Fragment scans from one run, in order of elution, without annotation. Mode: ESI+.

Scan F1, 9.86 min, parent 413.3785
413.3800 100
411.4709 7
411.3187 4
411.1884 4
395.2476 5
355.3414 4
351.1865 4
296.3303 4
274.9298 4
227.1858 5
213.1647 6
201.1649 5
187.1481 5
173.1313 6
165.1283 4
163.1104 6
139.1465 5
135.0845 6
119.0851 5
111.1148 6
109.0620 10
97.0634 5

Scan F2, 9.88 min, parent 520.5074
518.3646 21
518.2294 14
517.4902 21
517.3649 45
479.3295 34
464.5131 16
459.8115 23
284.2919 20
279.1071 18
277.2941 23
270.3138 13
266.2773 18
265.2705 46
264.2680 100
264.2390 15
258.2387 27
252.2704 22
251.0802 14
240.2382 17
219.1422 13
138.1004 19
124.0895 15

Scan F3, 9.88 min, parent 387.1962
385.2966 100
385.2455 62
371.2368 76
348.9638 56
341.2088 65
339.3441 88
339.2006 47
283.1620 65
227.0909 94
193.1167 62
119.0853 62

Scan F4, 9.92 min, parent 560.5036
560.5112 100
558.4697 27
557.5084 11
557.3764 21
557.3099 14
546.5217 28
546.3718 14
515.3058 15
457.2833 23
282.3175 16
282.2790 14
264.2683 35
264.2371 11
263.2341 13
187.1131 12
167.1403 11
165.1017 14
127.0732 14
124.0851 25
121.1014 11
111.1146 12
98.9828 14

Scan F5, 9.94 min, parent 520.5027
518.5765 11
518.3736 50
518.3337 33
517.5377 12
517.3467 35
517.2990 14
481.2842 17
479.3145 16
473.3491 9
432.3641 13
312.1375 9
282.2828 15
264.2672 100
264.1916 8
253.2657 8
252.2646 10
241.2479 12
227.1973 8
218.0970 13
197.1064 9
98.9813 14
87.0573 16

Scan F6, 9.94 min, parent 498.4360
496.5905 13
496.5615 10
495.5670 100
495.4863 6
495.2765 7
494.8810 5
494.5648 5
479.3700 6
457.3733 6
457.3155 11
435.3816 5
399.2557 7
237.2205 8
233.1398 8
232.1284 18
204.1881 5
145.0849 7
102.0776 8
101.0715 10
100.9851 5
98.9903 8
87.0422 7

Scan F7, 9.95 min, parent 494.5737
493.0057 44
457.3091 44
453.3365 54
437.1858 68
437.1161 39
435.3578 61
435.2260 66
377.2238 49
367.2533 68
320.1973 39
243.2814 100
233.1387 44
232.1379 93
216.9856 61
191.0892 41
138.0634 49
137.1290 66
101.0709 73
87.0394 44

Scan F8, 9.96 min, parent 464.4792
464.4791 100
462.2856 3
446.4739 5
446.2263 5
424.4468 10
345.1721 6
299.1965 5
291.2806 4
288.1223 4
241.1620 4
240.2359 6
239.1429 6
221.1427 7
195.1243 5
189.1054 4
182.1883 3
144.1404 6
133.0881 6
117.0786 6
97.0277 4

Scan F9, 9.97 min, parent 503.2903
503.2835 100
501.3763 23
501.3097 4
501.0380 3
500.4745 4
500.4455 3
500.3585 4
477.7979 3
460.3600 5
457.2766 11
435.2298 11
418.9964 3
416.3149 3
399.2272 4
362.7473 5
312.3025 4
311.2892 4
283.2615 3
252.1648 3
196.0858 6
159.0039 4
102.1239 4

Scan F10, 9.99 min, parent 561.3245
561.3256 100
559.7871 5
559.5268 4
559.3853 92
559.2719 4
558.4770 5
546.5215 23
528.5233 8
515.3154 10
458.2737 6
411.2715 4
310.3096 9
283.2808 4
282.2799 4
264.2685 34
264.0841 5
252.2667 4
167.1062 6
125.0929 4
124.0872 5
124.0750 4
123.1146 4

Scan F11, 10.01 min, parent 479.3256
479.3246 100
477.3896 8
435.3473 12
421.2333 8
355.1062 5
352.3859 6
312.1399 5
311.1393 10
297.0766 6
98.9849 14
89.0642 10

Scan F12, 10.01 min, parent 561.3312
561.3251 100
559.5488 6
559.5116 10
559.3792 69
559.2986 8
559.2444 5
558.5803 11
558.4589 5
546.5224 28
515.3169 15
512.4171 5
457.2873 10
439.8298 5
411.2677 4
315.0714 5
310.3114 4
282.2785 20
281.8557 6
264.2683 10
252.2654 5
183.0629 4
111.1187 6

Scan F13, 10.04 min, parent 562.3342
562.3345 22
560.5215 16
560.3851 39
560.3318 8
559.8739 11
559.5264 10
559.4819 9
559.4337 24
559.3859 100
559.3295 13
551.3690 6
547.5308 6
546.5294 33
515.3192 17
507.5559 5
310.3136 18
306.2855 6
282.2779 16
265.2461 7
264.2711 21
262.2667 8
253.2700 5

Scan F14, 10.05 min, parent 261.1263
261.1284 100
90.9760 4
83.0729 6

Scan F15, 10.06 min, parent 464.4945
447.4823 67
447.4037 67
363.2585 80
347.3212 93
294.9774 87
171.1941 70
165.0880 100
84.0787 63

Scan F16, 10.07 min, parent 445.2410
445.2402 100
443.3365 42
443.1711 5
443.0132 4
442.3799 5
442.3174 7
440.6687 4
437.8504 5
399.2487 16
397.1953 3
342.1981 3
341.1978 10
291.7368 7
246.2255 4
217.1231 4

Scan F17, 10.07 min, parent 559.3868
559.3799 100
557.4618 8
557.4208 15
557.3558 8
557.3210 14
515.3259 14
514.1262 8
489.2582 8
451.8275 11
437.2486 10
411.2815 8
300.0651 9
296.1917 8
282.2733 8
227.1313 9
223.0676 8
189.1623 10
183.0637 12
126.0805 9
124.0869 13
107.0765 8
87.0437 9

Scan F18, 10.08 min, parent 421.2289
421.2334 100
419.3642 1
419.2424 1
419.1954 1
405.1685 1
362.8315 2
358.2007 1
352.7977 1
326.3400 1
323.1641 1
322.1239 1
321.1432 16
239.1481 1
234.0992 1
223.1109 1
223.0687 2
221.0486 2
203.0415 1
164.9951 1
146.9822 8
126.1371 1

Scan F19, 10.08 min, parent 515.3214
513.5101 100
513.3320 42
512.5079 77
512.3665 40
498.4727 47
472.4308 37
469.3116 70
466.3647 58
427.2597 47
336.3594 81
284.2672 49
283.2611 60
119.0889 70
89.0593 42

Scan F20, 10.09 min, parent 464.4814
464.4841 100
461.3207 4
460.2709 4
434.4042 5
401.0159 5
399.2534 6
389.0010 6
355.0065 7
350.1943 6
226.0695 4
205.1940 5
182.1876 4
162.9989 5
113.1335 8
89.0620 8
85.0993 7
80.9460 4

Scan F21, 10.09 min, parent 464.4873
464.4862 100
462.1772 4
450.4716 8
449.3613 7
446.4457 4
429.2685 6
419.3339 5
414.4175 4
407.3343 5
399.2423 4
397.1842 5
376.7911 5
311.2867 5
265.1866 5
247.9754 6
242.2894 5
239.1549 7
224.1861 5
223.0653 4
216.9260 4
122.0970 6
98.9822 5

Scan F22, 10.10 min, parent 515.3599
515.3555 100
513.2356 5
512.5223 4
512.3831 5
497.3571 4
489.3166 5
479.3154 6
429.1318 5
362.2467 5
345.2317 4
329.2813 8
293.0499 4
283.2594 4
235.1521 7
204.1355 5
180.0855 4
167.0718 6

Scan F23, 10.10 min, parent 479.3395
477.1638 44
443.1407 44
436.3593 54
435.3604 100
435.3232 78
431.2265 80
322.0964 56
311.1321 49
221.1155 66
206.1377 66

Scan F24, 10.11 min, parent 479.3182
477.0895 22
476.7656 23
476.3172 22
435.3595 23
422.2501 28
421.2257 39
379.1803 20
353.2640 24
309.9933 41
295.0588 19
267.1729 49
222.1453 28
201.2029 32
189.0415 24
175.1519 35
124.9354 17
98.9830 100

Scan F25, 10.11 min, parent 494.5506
492.5502 70
492.4883 45
492.2622 80
491.7678 52
490.8322 57
448.3117 65
439.2187 45
437.2375 43
427.0188 70
421.2369 43
411.5009 100
336.2703 52
333.6516 65
287.2437 60
283.2670 52
242.2707 50
232.1323 65
221.1386 57
187.0354 87
179.8977 78
163.1480 47
98.9826 80

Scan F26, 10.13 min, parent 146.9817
146.9807 30
133.9589 22
123.9642 100
106.9576 6

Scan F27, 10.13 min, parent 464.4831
464.4818 100
461.6856 7
461.1474 4
450.4657 3
447.4768 7
446.4722 5
267.3258 3
266.1868 4
241.2328 4
239.0895 10
214.2585 6
202.9409 5
146.9660 5
90.9756 4

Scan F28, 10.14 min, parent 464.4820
464.4852 100
462.2709 4
446.4685 4
395.2905 4
394.3818 4
383.3351 4
339.3506 5
322.3522 4
283.1940 5
242.2832 5
170.1909 9

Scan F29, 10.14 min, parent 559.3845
559.3845 100
557.4011 13
557.3582 16
556.4118 11
515.3218 11
515.2806 4
457.2727 6
433.2581 8
413.2688 5
408.3721 10
365.1868 5
334.1508 6
332.0248 5
285.1072 6
203.1263 5
181.1875 4
179.1770 8
179.1420 8
177.1011 7
137.0944 6
124.0870 14
87.0447 10

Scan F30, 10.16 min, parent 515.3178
513.5167 86
513.4302 46
513.3851 78
513.3318 59
512.5069 86
512.4799 46
512.2850 70
492.9740 59
475.3363 43
471.2768 81
469.3049 62
439.2017 43
311.1512 68
231.0999 78
197.1273 81
133.0863 70
125.1223 100

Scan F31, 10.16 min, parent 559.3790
559.3848 100
557.4325 5
557.3693 7
540.4323 5
529.3301 5
516.3143 7
515.3228 18
513.3871 9
483.8558 7
399.2388 6
394.1148 6
320.2182 5
283.2678 6
233.0113 8
222.9814 10
220.0921 6
206.1079 6
203.1321 6
194.0073 6
165.0894 10
124.0888 7
87.0442 13

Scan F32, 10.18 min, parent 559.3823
559.3831 100
557.3793 9
556.3766 14
520.9436 9
519.2910 5
516.3154 4
515.0182 4
497.3369 6
493.2347 6
457.2870 5
415.2120 4
371.2160 7
370.3243 6
329.1876 4
328.2237 7
292.2136 4
241.1037 6
221.1411 7
176.1360 6
175.1275 4
88.0428 4
87.0464 6

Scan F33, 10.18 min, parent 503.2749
503.2795 100
501.4789 10
501.3795 31
501.3413 16
500.4405 10
500.3303 4
483.3462 4
473.1862 4
459.2887 5
457.2874 11
448.9801 4
431.3544 4
359.7010 7
359.2029 5
311.3010 5
298.0205 4
292.2356 5
244.2354 6
239.0447 6
234.1419 5
233.1906 6
137.0581 5

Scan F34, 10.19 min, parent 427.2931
425.4164 39
425.3709 100
381.2508 41
359.2284 43
324.3225 48
198.1337 73
196.1675 55
169.1977 55
165.0898 48
151.0769 52
80.9457 50

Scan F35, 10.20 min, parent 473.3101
473.3153 25
471.5228 4
471.3302 100
470.4347 7
465.2133 5
363.2821 5
339.1249 5
98.9836 6

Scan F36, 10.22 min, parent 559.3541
557.4093 68
557.2946 57
556.4658 38
556.4003 49
556.3660 45
556.3093 62
555.8355 49
516.3104 49
515.3210 66
458.2805 100
457.2967 60
421.2240 40
419.2428 38
399.2234 43
391.1315 46
285.1279 48
274.1800 45
250.1599 42
234.1317 49
203.1241 43
137.1289 43
124.0394 43

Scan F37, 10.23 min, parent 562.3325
562.3280 51
560.5328 7
560.3934 27
560.3356 8
559.9832 6
559.5148 20
559.3790 100
559.3158 9
552.5521 7
537.4124 6
516.3223 9
515.3143 20
515.2692 7
485.2110 6
457.2640 7
439.1631 7
429.3843 7
301.2016 6
285.2780 6
227.2024 9
210.9742 8
165.1185 6

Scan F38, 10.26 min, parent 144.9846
144.9814 31
131.9623 20
121.9672 100
103.9512 3

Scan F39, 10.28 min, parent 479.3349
476.3460 57
435.3587 43
431.3472 46
431.2909 59
391.7997 78
391.3181 92
283.2653 57
251.0855 78
240.7396 62
197.1150 51
124.9434 73
106.9643 84
98.9827 100

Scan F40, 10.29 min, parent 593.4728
593.4750 100
591.8848 4
591.5880 5
591.3931 15
591.3367 5
590.5232 5
590.4178 11
589.4244 3
587.3381 3
576.5339 4
510.8535 7
493.4529 3
456.9949 4
435.3576 4
422.2321 4
405.1862 3
330.2964 3
311.2870 8
262.1878 5
261.0606 3
191.0390 5
133.0853 6

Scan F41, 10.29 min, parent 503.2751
501.5110 57
501.4556 45
501.3784 100
501.3334 49
501.2821 32
501.1764 28
500.3164 43
490.0424 55
459.2766 32
458.2703 28
457.2786 71
411.2740 37
370.3383 49
369.2223 31
301.2074 49
271.1901 32
255.2342 57
171.0644 35
87.0552 43
83.0890 55

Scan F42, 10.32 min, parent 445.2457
445.2421 100
443.3329 29
443.2920 6
443.1888 5
443.1092 3
399.2484 13
399.2066 3
219.1252 4
187.0366 4
91.0566 6
90.9780 4

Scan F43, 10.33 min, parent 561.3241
561.3253 100
559.5165 20
559.3859 90
558.9774 4
545.5005 4
527.4793 4
516.4299 4
515.3220 6
502.8742 4
495.3215 4
473.2581 3
301.7565 4
281.2389 5
263.2413 13
245.2256 3
227.2087 4
193.1636 3
164.1583 4
161.1270 3
139.1129 3
125.0945 5
95.0831 3

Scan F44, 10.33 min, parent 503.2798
503.2817 100
501.5045 4
501.3711 13
501.3369 5
500.4549 5
500.3092 4
487.4938 3
438.2007 5
404.1876 6
399.7892 3
399.2335 9
365.0482 7
269.2044 5
201.0451 5
103.0312 6

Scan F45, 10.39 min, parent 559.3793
559.3835 100
557.4042 12
557.3724 9
556.3718 14
541.4146 6
537.8293 7
471.3333 8
457.2617 5
421.2256 10
371.2247 6
343.7477 7
321.1464 9
300.1602 7
245.1111 7
226.1183 6
215.1587 10
208.9095 8
203.1289 6
149.1328 8
145.0923 5
139.0725 5
124.0891 9

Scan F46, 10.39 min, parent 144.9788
144.9818 19
132.9596 3
131.9620 11
124.0233 2
121.9661 100
117.9824 2

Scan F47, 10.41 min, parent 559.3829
559.3842 100
557.4410 5
557.3531 21
557.2828 12
556.9915 8
556.4675 6
556.3848 6
541.4013 10
516.3182 8
515.3135 9
514.2499 7
496.2442 7
443.0427 5
421.2206 6
266.1652 6
258.8871 6
227.1222 7
207.1661 9
157.1249 7
139.1497 8
87.0431 18
80.9455 5

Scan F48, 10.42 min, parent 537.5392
514.8068 4
479.3221 4
477.1903 4
455.0038 5
445.3854 5
444.3683 6
355.0678 5
311.2969 9
300.3049 8
299.3064 27
283.2804 7
282.2790 100
281.2940 14
274.8387 6
267.1561 6
262.1628 4
231.0633 5
230.9828 4
226.8964 4
206.0486 4
195.1198 4
115.8815 5

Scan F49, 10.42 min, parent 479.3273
479.3231 100
477.3881 4
435.3690 5
423.2398 4
419.2363 4
418.3188 5
393.1916 4
367.1726 4
351.3013 7
329.1512 6
311.1413 5
308.9507 5
285.1834 3
267.1717 8
226.2123 7
152.0621 6
124.9363 5
98.9834 14

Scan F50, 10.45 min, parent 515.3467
513.5344 56
513.4961 100
513.3642 39
512.8871 33
512.5126 83
474.9933 37
470.3190 48
469.3200 78
287.0641 55
285.9024 41
213.1351 28
133.0875 50

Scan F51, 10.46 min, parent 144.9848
144.9823 19
131.9642 10
123.9626 2
121.9663 100
103.9538 3

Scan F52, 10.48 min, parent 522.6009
522.5956 100
520.5930 4
520.5048 4
520.3462 5
520.2657 16
519.4082 5
519.3344 9
517.8156 5
479.3264 11
448.7416 4
411.1512 5
381.2921 4
371.1598 6
352.3491 5
344.9437 6
307.0651 5
282.2777 4
281.8877 9
270.3145 9
262.1289 4
142.9383 4
111.0214 6

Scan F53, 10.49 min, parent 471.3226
471.3290 100
469.4214 7
468.3568 4
446.2040 4
404.1212 5
401.2580 5
356.8883 3
307.1942 5
271.0961 4
205.0912 4
133.8215 4
79.0544 5

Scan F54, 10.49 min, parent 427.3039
427.3012 100
425.2992 6
381.1812 8
362.2837 10
311.1718 7
235.1248 10
142.1301 6
90.9781 17

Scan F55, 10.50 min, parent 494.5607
494.5627 100
493.0208 2
492.5098 3
491.4159 1
491.3452 2
457.3391 2
453.3395 2
447.2340 2
438.2084 2
437.2011 2
413.0019 2
358.9501 2
350.2831 2
290.9945 2
289.1499 2
270.3180 2
254.2797 2
242.2883 2
184.8883 2
158.9648 2
145.0809 2
98.9861 2

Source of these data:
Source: Homo sapiens
Acquired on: maXis impact HD
Material: stool (fecal swab)
Extract: 90% ethanol-water
Method: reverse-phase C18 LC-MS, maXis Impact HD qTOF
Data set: American Gut Phase 1 - Metabolomics
